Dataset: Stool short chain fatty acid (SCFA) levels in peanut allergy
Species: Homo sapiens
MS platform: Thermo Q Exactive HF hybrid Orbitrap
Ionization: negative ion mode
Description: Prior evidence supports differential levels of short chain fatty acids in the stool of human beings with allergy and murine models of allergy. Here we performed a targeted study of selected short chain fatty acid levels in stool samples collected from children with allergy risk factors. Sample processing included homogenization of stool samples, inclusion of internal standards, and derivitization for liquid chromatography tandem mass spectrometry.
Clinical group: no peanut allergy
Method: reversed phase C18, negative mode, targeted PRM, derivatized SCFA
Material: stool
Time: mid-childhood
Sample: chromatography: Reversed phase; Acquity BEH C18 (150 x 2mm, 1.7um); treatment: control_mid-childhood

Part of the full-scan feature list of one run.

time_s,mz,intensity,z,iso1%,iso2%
317,282.953,7.2e3,-,-,-
318,333.915,9.1e3,-,-,-
318,312.875,7.4e3,-,-,-
318,166.960,6.8e3,-,-,-
318,345.081,1.5e4,-,-,-
318,198.885,7.8e3,-,-,-
318,301.934,7.5e3,-,-,-
318,340.089,2.6e4,-,-,-
318,164.835,9.3e3,-,-,-
318,168.947,8.4e3,-,-,-
319,420.273,1.3e4,-,-,-
319,164.045,9.1e3,-,-,-
319,273.134,7.3e3,-,-,-
319,456.878,6.7e3,-,-,-
319,366.874,6.5e3,-,-,-
319,165.930,8.4e3,-,-,-
319,174.933,7.7e3,-,-,-
319,284.906,7.0e3,-,-,-
319,423.843,6.1e3,-,-,-
319,295.025,7.6e3,-,-,-
319,320.891,6.7e3,-,-,-
319,281.855,6.4e3,-,-,-
319,204.966,8.3e3,-,-,-
320,165.893,7.9e3,-,-,-
320,301.075,7.6e3,-,-,-
320,430.928,7.5e3,-,-,-
320,309.856,6.7e3,-,-,-
320,385.939,6.3e3,-,-,-
320,306.877,7.2e3,-,-,-
321,199.002,8.7e3,-,-,-
321,168.948,8.1e3,-,-,-
321,331.108,8.5e3,-,-,-
321,268.113,2.7e4,-,-,-
321,469.913,8.1e3,-,-,-
321,183.914,7.5e3,-,-,-
321,308.912,7.4e3,-,-,-
321,341.905,6.6e3,-,-,-
321,242.887,6.6e3,-,-,-
321,340.877,6.4e3,-,-,-
321,366.930,6.9e3,-,-,-
321,271.907,6.6e3,-,-,-
321,350.858,6.2e3,-,-,-
321,152.924,6.2e3,-,-,-
322,258.892,6.8e3,-,-,-
322,199.097,6.2e3,-,-,-
322,265.094,2.4e4,-,-,-
322,328.089,8.8e3,-,-,-
322,158.892,8.7e3,-,-,-
322,274.960,6.3e3,-,-,-
322,201.076,1.2e4,-,-,-
322,426.848,6.9e3,-,-,-
323,342.824,8.7e3,-,-,-
323,433.836,7.4e3,-,-,-
323,387.876,7.3e3,-,-,-
323,424.911,7.1e3,-,-,-
323,423.842,6.5e3,-,-,-
323,238.871,1.0e4,-,-,-
323,321.942,8.0e3,-,-,-
323,417.925,7.5e3,-,-,-
323,187.888,7.1e3,-,-,-
323,203.092,6.5e3,-,-,-
323,208.982,6.5e3,-,-,-
323,368.919,6.2e3,-,-,-
323,452.871,8.2e3,-,-,-
323,460.856,7.3e3,-,-,-
323,168.947,7.2e3,-,-,-
323,462.878,7.0e3,-,-,-
323,204.966,7.0e3,-,-,-
324,180.930,1.3e4,-,-,-
324,290.053,1.2e4,-,-,-
324,187.941,7.5e3,-,-,-
324,222.919,7.4e3,-,-,-
324,424.818,7.2e3,-,-,-
324,184.889,6.9e3,-,-,-
324,400.909,7.7e3,-,-,-
324,173.045,6.4e3,-,-,-
324,227.053,1.2e4,-,-,-
324,273.923,8.2e3,-,-,-
324,282.953,8.0e3,-,-,-
324,209.012,8.0e3,-,-,-
325,213.872,8.3e3,-,-,-
325,373.905,6.9e3,-,-,-
325,333.877,6.8e3,-,-,-
325,245.893,6.1e3,-,-,-
325,215.067,7.5e3,-,-,-
325,341.905,6.3e3,-,-,-
325,312.935,8.2e3,-,-,-
325,209.918,8.1e3,-,-,-
325,157.862,7.3e3,-,-,-
325,199.002,7.3e3,-,-,-
325,187.910,6.6e3,-,-,-
325,243.917,6.1e3,-,-,-
326,430.928,6.4e3,-,-,-
326,359.852,6.4e3,-,-,-
326,194.936,8.6e3,-,-,-
326,226.110,7.9e3,-,-,-
326,319.889,6.9e3,-,-,-
326,460.857,6.2e3,-,-,-
326,181.015,1.2e4,-,-,-
326,324.942,8.6e3,-,-,-
326,388.874,8.1e3,-,-,-
326,213.076,7.5e3,-,-,-
326,271.907,6.7e3,-,-,-
326,168.946,6.6e3,-,-,-
326,274.960,6.6e3,-,-,-
326,214.883,6.2e3,-,-,-
327,306.877,8.5e3,-,-,-
327,352.912,7.4e3,-,-,-
327,313.880,7.3e3,-,-,-
327,452.871,7.7e3,-,-,-
327,259.909,6.4e3,-,-,-
327,174.913,1.8e4,-,-,-
327,350.923,8.0e3,-,-,-
327,261.851,7.0e3,-,-,-
327,239.935,1.1e4,-,-,-
327,235.861,9.6e3,-,-,-
327,350.858,7.9e3,-,-,-
327,244.939,6.2e3,-,-,-
328,168.947,7.5e3,-,-,-
328,166.960,7.1e3,-,-,-
328,150.885,6.5e3,-,-,-
328,292.055,2.1e4,-,-,-
328,260.044,1.9e4,-,-,-
328,162.907,9.2e3,-,-,-
328,198.922,6.9e3,-,-,-
328,258.892,6.8e3,-,-,-
328,262.041,6.6e3,-,-,-
328,246.923,6.5e3,-,-,-
328,444.891,6.4e3,-,-,-
328,273.134,7.2e3,-,-,-
328,320.958,6.3e3,-,-,-
329,384.875,8.6e3,-,-,-
329,196.921,6.9e3,-,-,-
329,250.915,8.4e3,-,-,-
329,208.916,6.6e3,-,-,-
330,216.909,7.8e3,-,-,-
330,299.850,6.8e3,-,-,-
330,298.104,1.3e4,-,-,-
330,366.930,7.2e3,-,-,-
330,222.919,7.0e3,-,-,-
330,470.886,7.9e3,-,-,-
330,390.892,6.6e3,-,-,-
330,294.034,1.1e4,-,-,-
330,277.939,1.0e4,-,-,-
330,195.063,7.6e3,-,-,-
330,238.880,7.2e3,-,-,-
330,426.848,7.2e3,-,-,-
330,385.939,6.6e3,-,-,-
331,244.040,1.5e4,-,-,-
331,463.895,9.9e3,-,-,-
331,341.905,8.4e3,-,-,-
331,152.883,8.0e3,-,-,-
331,195.810,7.8e3,-,-,-
331,157.862,7.0e3,-,-,-
331,314.935,1.3e4,-,-,-
331,158.892,7.7e3,-,-,-
331,424.911,7.3e3,-,-,-
331,191.931,6.6e3,-,-,-
331,280.927,8.8e3,-,-,-
331,340.877,7.4e3,-,-,-
331,152.924,6.7e3,-,-,-
331,184.889,6.2e3,-,-,-
331,319.889,8.0e3,-,-,-
331,356.940,6.9e3,-,-,-
332,196.894,8.6e3,-,-,-
332,181.037,2.3e4,-,-,-
332,324.964,7.6e3,-,-,-
332,278.018,1.0e4,-,-,-
332,187.910,9.3e3,-,-,-
332,159.981,8.6e3,-,-,-
332,199.097,7.7e3,-,-,-
332,316.016,7.5e3,-,-,-
332,417.925,7.3e3,-,-,-
332,366.874,7.2e3,-,-,-
332,161.044,6.6e3,-,-,-
332,199.002,6.5e3,-,-,-
332,179.033,6.4e3,-,-,-
332,162.907,6.1e3,-,-,-
333,306.903,1.7e4,-,-,-
333,356.830,7.2e3,-,-,-
333,296.890,2.8e4,-,-,-
333,304.906,1.8e4,-,-,-
333,279.937,8.1e3,-,-,-
333,320.890,6.7e3,-,-,-
333,430.928,6.7e3,-,-,-
333,317.892,1.7e4,-,-,-
333,376.904,1.3e4,-,-,-
333,302.082,8.6e3,-,-,-
333,159.101,7.4e3,-,-,-
333,213.076,7.1e3,-,-,-
333,299.850,6.6e3,-,-,-
333,257.048,6.2e3,-,-,-
333,375.843,6.2e3,-,-,-
333,239.896,8.2e3,-,-,-
333,374.855,7.0e3,-,-,-
334,392.951,9.8e3,-,-,-
334,317.922,9.1e3,-,-,-
334,181.931,8.2e3,-,-,-
334,245.893,7.2e3,-,-,-
334,400.909,7.2e3,-,-,-
